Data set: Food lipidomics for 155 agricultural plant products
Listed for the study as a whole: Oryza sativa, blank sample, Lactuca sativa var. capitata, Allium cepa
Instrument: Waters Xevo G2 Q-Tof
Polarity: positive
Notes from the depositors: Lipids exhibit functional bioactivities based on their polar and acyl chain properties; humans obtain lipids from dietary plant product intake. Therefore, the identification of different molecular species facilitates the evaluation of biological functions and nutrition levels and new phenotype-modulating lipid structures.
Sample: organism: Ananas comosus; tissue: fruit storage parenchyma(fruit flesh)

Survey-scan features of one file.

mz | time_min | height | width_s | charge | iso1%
139.119 | 0.05 | 3.0e2 | 1 | - | -
141.958 | 0.08 | 3.3e2 | 2 | - | -
199.170 | 0.09 | 3.9e2 | 3 | - | -
279.094 | 0.10 | 2.6e2 | 2 | - | -
188.962 | 0.12 | 4.6e2 | 2 | - | -
155.974 | 0.12 | 3.3e2 | 4 | - | -
149.018 | 0.13 | 2.7e2 | 3 | - | -
188.958 | 0.14 | 7.7e2 | 4 | - | -
170.127 | 0.14 | 6.4e2 | 5 | - | -
182.980 | 0.14 | 5.4e2 | 2 | - | -
196.999 | 0.15 | 4.8e2 | 1 | - | -
129.103 | 0.15 | 3.8e2 | 2 | - | -
149.028 | 0.15 | 3.7e2 | 1 | - | -
207.161 | 0.16 | 2.7e2 | 3 | - | -
113.074 | 0.16 | 2.6e2 | 1 | - | -
111.089 | 0.17 | 3.9e2 | 1 | - | -
170.136 | 0.17 | 2.9e2 | 2 | - | -
169.129 | 0.17 | 2.7e2 | 3 | - | -
182.989 | 0.18 | 3.2e2 | 2 | - | -
129.104 | 0.19 | 4.5e2 | 2 | - | -
155.974 | 0.20 | 4.3e2 | 3 | - | -
197.001 | 0.21 | 6.0e2 | 3 | - | -
149.023 | 0.21 | 3.1e2 | 2 | - | -
163.052 | 0.24 | 7.2e2 | 8 | - | -
500.264 | 0.24 | 5.2e2 | 7 | - | -
149.025 | 0.24 | 4.2e2 | 8 | - | -
383.084 | 0.26 | 9.7e2 | 5 | - | -
377.111 | 0.26 | 8.2e2 | 7 | - | -
187.097 | 0.26 | 6.8e2 | 6 | - | -
195.124 | 0.26 | 5.6e2 | 7 | - | -
115.038 | 0.26 | 4.9e2 | 5 | - | -
170.121 | 0.26 | 4.7e2 | 7 | - | -
191.079 | 0.26 | 4.5e2 | 6 | - | -
177.051 | 0.26 | 3.6e2 | 6 | - | -
359.133 | 0.29 | 1.0e3 | 5 | - | -
185.117 | 0.29 | 8.0e2 | 8 | - | -
101.060 | 0.29 | 7.8e2 | 5 | - | -
169.123 | 0.29 | 7.2e2 | 7 | - | -
220.117 | 0.29 | 6.9e2 | 6 | - | -
225.112 | 0.29 | 5.4e2 | 6 | - | -
205.068 | 0.29 | 4.9e2 | 7 | - | -
292.127 | 0.29 | 4.8e2 | 7 | - | -
467.204 | 0.29 | 4.1e2 | 6 | - | -
308.096 | 0.29 | 2.9e2 | 6 | - | -
166.084 | 0.31 | 9.6e2 | 3 | - | -
211.134 | 0.31 | 8.5e2 | 3 | - | -
183.102 | 0.31 | 8.0e2 | 7 | - | -
141.091 | 0.31 | 6.2e2 | 5 | - | -
220.113 | 0.31 | 6.1e2 | 7 | - | -
130.051 | 0.31 | 6.1e2 | 7 | - | -
242.101 | 0.31 | 5.3e2 | 6 | - | -
202.113 | 0.31 | 3.3e2 | 6 | - | -
189.073 | 0.31 | 3.0e2 | 6 | - | -
213.152 | 0.32 | 1.0e3 | 6 | - | -
167.107 | 0.32 | 8.9e2 | 7 | - | -
161.060 | 0.32 | 8.6e2 | 8 | - | -
132.102 | 0.32 | 8.3e2 | 3 | - | -
165.096 | 0.32 | 7.4e2 | 4 | - | -
131.050 | 0.32 | 5.5e2 | 6 | - | -
182.084 | 0.32 | 4.9e2 | 5 | - | -
171.103 | 0.32 | 3.9e2 | 5 | - | -
518.228 | 0.32 | 3.0e2 | 2 | - | -
197.116 | 0.32 | 2.7e2 | 6 | - | -
145.086 | 0.32 | 2.7e2 | 6 | - | -
443.151 | 0.33 | 6.8e2 | 2 | - | -
497.193 | 0.33 | 5.8e2 | 7 | - | -
213.145 | 0.33 | 5.5e2 | 7 | - | -
180.083 | 0.34 | 8.3e2 | 2 | - | -
217.163 | 0.34 | 7.2e2 | 4 | - | -
195.140 | 0.34 | 6.3e2 | 7 | - | -
157.123 | 0.34 | 5.7e2 | 4 | - | -
143.109 | 0.34 | 5.7e2 | 4 | - | -
195.103 | 0.34 | 4.1e2 | 3 | - | -
199.149 | 0.34 | 3.4e2 | 5 | - | -
195.135 | 0.34 | 9.7e2 | 7 | - | -
171.139 | 0.34 | 6.9e2 | 3 | - | -
261.119 | 0.34 | 5.6e2 | 3 | - | -
125.095 | 0.34 | 5.0e2 | 3 | - | -
177.057 | 0.34 | 4.1e2 | 9 | - | -
193.119 | 0.34 | 4.0e2 | 4 | - | -
273.168 | 0.34 | 3.5e2 | 2 | - | -
135.117 | 0.34 | 3.2e2 | 3 | - | -
883.301 | 0.34 | 2.9e2 | 4 | - | -
159.100 | 0.34 | 2.7e2 | 2 | - | -
727.837 | 0.35 | 7.9e2 | 3 | - | -
894.309 | 0.35 | 7.2e2 | 2 | 1 | 31
500.170 | 0.35 | 5.4e2 | 2 | - | -
155.110 | 0.35 | 4.9e2 | 4 | - | -
156.141 | 0.35 | 8.2e2 | 3 | - | -
170.126 | 0.35 | 6.3e2 | 3 | - | -
153.128 | 0.35 | 5.5e2 | 3 | - | -
727.347 | 0.35 | 5.4e2 | 3 | - | -
231.167 | 0.35 | 4.9e2 | 1 | - | -
227.165 | 0.35 | 4.1e2 | 3 | - | -
249.150 | 0.35 | 3.8e2 | 6 | - | -
237.151 | 0.35 | 3.5e2 | 4 | - | -
172.130 | 0.35 | 2.9e2 | 3 | - | -
149.932 | 0.36 | 7.0e2 | 2 | - | -
163.132 | 0.36 | 5.8e2 | 4 | - | -
301.126 | 0.36 | 4.6e2 | 3 | - | -
